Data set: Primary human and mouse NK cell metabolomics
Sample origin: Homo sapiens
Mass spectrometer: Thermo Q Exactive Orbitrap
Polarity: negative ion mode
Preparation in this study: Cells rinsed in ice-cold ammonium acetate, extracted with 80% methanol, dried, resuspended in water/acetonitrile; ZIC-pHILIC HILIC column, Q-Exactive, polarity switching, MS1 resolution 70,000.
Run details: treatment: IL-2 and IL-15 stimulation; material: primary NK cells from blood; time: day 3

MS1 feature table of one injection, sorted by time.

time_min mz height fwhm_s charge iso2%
0.27 125.023 5.3e3 17 - -
0.37 144.055 7.6e3 69 - -
0.37 182.987 6.7e3 20 - -
0.44 509.935 6.0e3 63 - -
0.44 211.060 5.7e3 36 - -
0.44 97.028 5.6e3 47 - -
0.54 125.898 9.2e3 36 - -
0.54 135.055 5.6e3 36 - -
0.60 145.122 6.4e3 26 - -
0.60 567.023 5.6e3 53 - -
0.65 275.091 7.2e3 73 - -
0.71 206.948 2.2e4 86 - -
0.71 200.172 7.2e3 59 - -
0.77 216.049 7.5e3 76 - -
0.77 88.047 6.2e3 49 - -
0.77 143.914 6.1e3 20 - -
0.77 93.971 6.1e3 56 - -
0.77 222.019 6.0e3 63 - -
0.82 146.044 7.2e3 46 - -
0.82 513.969 5.8e3 56 - -
0.87 290.028 3.4e4 86 - -
0.87 90.922 5.9e3 23 - -
0.87 147.028 5.8e3 56 - -
0.93 240.021 6.4e3 53 - -
0.93 192.910 6.4e3 46 - -
0.93 290.015 5.8e3 69 - -
0.98 358.878 7.2e3 29 - -
0.98 221.934 6.8e3 49 - -
0.98 313.013 6.6e3 66 - -
1.04 167.052 2.7e4 30 - -
1.04 173.956 7.1e3 43 - -
1.04 284.023 6.8e3 33 - -
1.04 319.897 6.7e3 62 - -
1.04 109.003 5.6e3 20 - -
1.04 166.016 5.4e3 33 - -
1.10 235.180 6.1e3 56 - -
1.10 297.915 6.1e3 29 - -
1.10 247.136 5.8e3 30 - -
1.15 134.971 7.9e3 63 - -
1.15 136.039 7.2e3 23 - -
1.15 295.153 6.0e3 59 - -
1.15 196.902 5.1e3 49 - -
1.20 164.034 6.2e3 30 - -
1.20 503.204 5.4e3 40 - -
1.20 135.028 5.3e3 33 - -
1.20 444.196 5.3e3 20 - -
1.26 279.905 6.6e3 66 - -
1.26 292.190 6.1e3 16 - -
1.37 247.059 1.1e4 26 - -
1.42 232.923 1.6e4 30 - -
1.42 125.899 1.1e4 33 - -
1.42 316.878 7.8e3 20 - -
1.42 331.972 7.3e3 16 - -
1.59 195.101 1.4e5 14 - -
1.63 776.555 2.0e5 30 - -
1.63 331.263 1.9e5 15 - -
1.63 762.505 1.8e5 11 - -
1.63 213.111 1.7e5 12 - -
1.63 185.117 1.6e5 30 - -
1.63 162.956 1.3e5 47 - -
1.68 301.216 2.0e5 11 - -
1.68 268.067 1.6e5 15 - -
1.68 419.255 1.2e5 17 - -
1.68 250.143 1.1e5 21 - -
1.73 464.166 1.8e5 8 - -
1.73 223.027 1.5e5 17 - -
1.73 695.461 1.5e5 17 - -
1.73 211.132 1.5e5 17 - -
1.73 504.198 1.3e5 8 - -
1.73 91.176 1.1e5 18 - -
1.73 233.153 1.1e5 20 - -
1.73 90.952 1.0e5 11 - -
1.73 115.038 8.8e4 20 - -
1.77 169.122 2.1e5 9 - -
1.77 761.542 2.1e5 12 1 -
1.77 265.107 2.0e5 12 - -
1.77 524.296 2.0e5 9 - -
1.77 253.143 1.9e5 11 - -
1.77 235.120 1.8e5 27 - -
1.77 735.525 1.7e5 12 1 -
1.77 136.890 1.6e5 33 - -
1.77 457.233 1.5e5 12 - -
1.77 213.148 1.4e5 9 - -
1.77 634.369 1.3e5 20 - -
1.77 96.733 1.1e5 20 - -
1.77 616.467 1.1e5 12 - -
1.77 697.476 7.9e4 12 - -
1.77 135.893 7.2e4 23 - -
1.77 874.605 6.8e4 18 - -
1.82 620.389 1.7e5 12 - -
1.82 592.359 1.5e5 12 - -
1.82 155.106 1.4e5 12 - -
1.82 199.132 1.0e5 27 - -
1.82 235.132 7.0e4 12 - -
1.87 744.549 4.2e4 16 - -
1.87 155.070 4.0e4 19 - -
1.87 83.395 3.7e4 16 - -
1.87 716.519 3.6e4 16 - -
1.92 778.571 1.4e5 37 1 -
1.92 170.117 1.0e5 10 - -
